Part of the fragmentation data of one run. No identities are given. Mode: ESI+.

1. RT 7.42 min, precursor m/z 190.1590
190.159 ... 999
149.023 ... 587
167.951 ... 246
105.963 ... 74
149.940 ... 73
75.054 ... 43

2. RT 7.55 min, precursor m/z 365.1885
301.146 ... 999
319.157 ... 859
281.120 ... 283
299.130 ... 235
279.104 ... 161
283.134 ... 118
337.168 ... 83
302.149 ... 75
320.160 ... 73
297.114 ... 62
72.937 ... 62
324.163 ... 52
90.948 ... 44

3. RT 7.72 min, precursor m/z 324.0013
264.988 ... 999
198.954 ... 280
324.002 ... 238
239.009 ... 210
212.969 ... 176
158.959 ... 174
196.998 ... 174
181.951 ... 148
282.999 ... 87
251.981 ... 68
112.930 ... 66
238.001 ... 65
281.989 ... 63
107.058 ... 61
196.938 ... 54
66.032 ... 48
256.012 ... 47
265.988 ... 45
129.933 ... 45
182.996 ... 41

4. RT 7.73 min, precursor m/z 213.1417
149.940 ... 999
131.930 ... 345
90.903 ... 108
213.142 ... 96
167.951 ... 72
172.956 ... 58

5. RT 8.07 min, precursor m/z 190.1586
190.159 ... 999
149.023 ... 367
167.951 ... 42
149.940 ... 42
66.088 ... 34
108.145 ... 32
95.950 ... 29

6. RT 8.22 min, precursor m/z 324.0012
264.988 ... 999
198.954 ... 281
196.998 ... 237
324.001 ... 212
239.008 ... 191
158.959 ... 162
212.969 ... 157
129.932 ... 134
238.001 ... 126
107.058 ... 113
181.952 ... 108
265.990 ... 107
282.999 ... 99
105.042 ... 63
196.939 ... 58
112.930 ... 57
281.991 ... 57
251.980 ... 57
195.966 ... 56
221.000 ... 43

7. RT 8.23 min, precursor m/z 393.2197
329.177 ... 999
347.188 ... 559
309.151 ... 245
307.135 ... 178
311.166 ... 164
327.161 ... 159
330.181 ... 106
348.193 ... 57

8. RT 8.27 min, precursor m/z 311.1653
270.279 ... 999
309.150 ... 354
307.133 ... 222
159.970 ... 127
72.937 ... 106
141.959 ... 82
57.070 ... 76
305.119 ... 66
136.952 ... 48

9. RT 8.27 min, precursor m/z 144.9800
121.966 ... 999
62.929 ... 204
103.956 ... 118

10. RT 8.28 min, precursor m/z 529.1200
465.080 ... 999
329.177 ... 844
309.150 ... 352
347.190 ... 298
327.162 ... 275
307.134 ... 122
483.086 ... 93
466.086 ... 76
322.004 ... 68
325.144 ... 67
216.786 ... 61
218.185 ... 58
193.873 ... 58
120.933 ... 56
204.043 ... 55
84.056 ... 52

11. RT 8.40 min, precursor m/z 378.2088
355.193 ... 999
337.182 ... 919
335.167 ... 483
218.869 ... 228
333.152 ... 92
353.176 ... 89
90.948 ... 87
336.175 ... 72
356.197 ... 72
84.935 ... 58
95.049 ... 56
69.073 ... 51

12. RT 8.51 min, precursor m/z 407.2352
343.193 ... 999
323.166 ... 405
361.203 ... 370
325.183 ... 226
321.150 ... 166
341.178 ... 91
60.058 ... 41

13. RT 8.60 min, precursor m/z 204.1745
113.964 ... 999
204.175 ... 657
131.974 ... 539
154.990 ... 86
72.937 ... 77

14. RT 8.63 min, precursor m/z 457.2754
457.276 ... 999
389.974 ... 104
342.903 ... 102
447.255 ... 79
168.170 ... 74
148.848 ... 72
187.029 ... 71
292.959 ... 71
103.992 ... 68
129.134 ... 67
162.166 ... 61

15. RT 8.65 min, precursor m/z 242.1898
242.191 ... 999
175.134 ... 33
105.100 ... 31
158.160 ... 27
50.042 ... 25

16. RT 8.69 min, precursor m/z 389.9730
291.972 ... 999
132.003 ... 699
301.993 ... 503
345.983 ... 481
279.004 ... 474
146.019 ... 443
389.974 ... 373
273.963 ... 370
321.983 ... 272
253.024 ... 172
149.899 ... 104
130.995 ... 83
169.925 ... 71
287.978 ... 71
304.980 ... 71
251.993 ... 68
222.951 ... 63
264.963 ... 62
218.958 ... 56
104.992 ... 54
344.978 ... 51
236.967 ... 50

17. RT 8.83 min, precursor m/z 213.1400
149.940 ... 999
131.930 ... 365
213.141 ... 277
90.903 ... 91
167.951 ... 84
145.043 ... 73
172.956 ... 71
129.048 ... 51
148.943 ... 47
195.131 ... 42

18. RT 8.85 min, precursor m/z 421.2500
357.209 ... 999
375.220 ... 434
355.193 ... 208
337.183 ... 183
335.168 ... 182
358.211 ... 168
339.200 ... 82
406.768 ... 47
270.228 ... 45
128.090 ... 43
196.016 ... 43
219.265 ... 41

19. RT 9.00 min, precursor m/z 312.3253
312.326 ... 999
88.075 ... 45
75.898 ... 28
60.072 ... 27

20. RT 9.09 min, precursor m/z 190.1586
190.159 ... 999
149.023 ... 341
150.027 ... 28
148.087 ... 21

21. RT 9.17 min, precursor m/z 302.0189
112.099 ... 999
70.065 ... 263
90.948 ... 170
302.019 ... 91
72.937 ... 79
157.006 ... 73
243.008 ... 62
116.951 ... 60
114.935 ... 44
171.170 ... 43
196.851 ... 42

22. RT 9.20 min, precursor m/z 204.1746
113.964 ... 999
131.974 ... 513
204.175 ... 139
154.990 ... 103
72.937 ... 86

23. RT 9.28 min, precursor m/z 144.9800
121.966 ... 999
62.929 ... 204
103.956 ... 124

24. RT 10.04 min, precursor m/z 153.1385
153.138 ... 999
88.004 ... 107
98.007 ... 99
89.002 ... 87
101.011 ... 59
99.938 ... 46
65.973 ... 38

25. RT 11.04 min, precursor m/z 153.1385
153.139 ... 999
89.002 ... 125
100.014 ... 34
88.004 ... 34
129.932 ... 30
98.008 ... 28
117.960 ... 25
88.934 ... 18
98.966 ... 16

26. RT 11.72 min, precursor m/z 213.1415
213.142 ... 999
149.940 ... 403
145.043 ... 310
195.131 ... 192
129.048 ... 186
131.930 ... 117
197.111 ... 92
131.027 ... 38
90.903 ... 32
179.099 ... 32
147.022 ... 22
167.950 ... 20
54.045 ... 18

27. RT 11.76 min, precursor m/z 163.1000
113.964 ... 999
121.966 ... 692
163.098 ... 588
131.974 ... 533
72.937 ... 340
140.991 ... 221
139.977 ... 215
90.948 ... 178
62.929 ... 139
103.956 ... 75
122.071 ... 70
138.993 ... 50

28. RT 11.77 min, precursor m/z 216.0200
193.003 ... 999
164.991 ... 159
80.948 ... 109
162.993 ... 102
148.977 ... 89
216.020 ... 79
160.977 ... 48
150.975 ... 43

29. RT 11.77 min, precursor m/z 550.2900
90.977 ... 999
226.951 ... 492
158.964 ... 485
366.756 ... 72
154.067 ... 61
412.504 ... 54
154.054 ... 54
74.972 ... 44

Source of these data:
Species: Rattus norvegicus
Mass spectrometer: Q Exactive
Preparation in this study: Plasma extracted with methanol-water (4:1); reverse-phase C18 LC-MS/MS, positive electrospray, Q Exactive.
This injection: time: day 60; treatment: prebiotic diet; strain: Sprague-Dawley; material: blood plasma; light cycle: circadian disruption; latitude and longitude as deposited: 40.10 N, 102.50 W; extract: methanol-water (4:1); method: C18 reverse phase, positive mode, Q Exactive
Study: ONR Primary - Rat - plasma
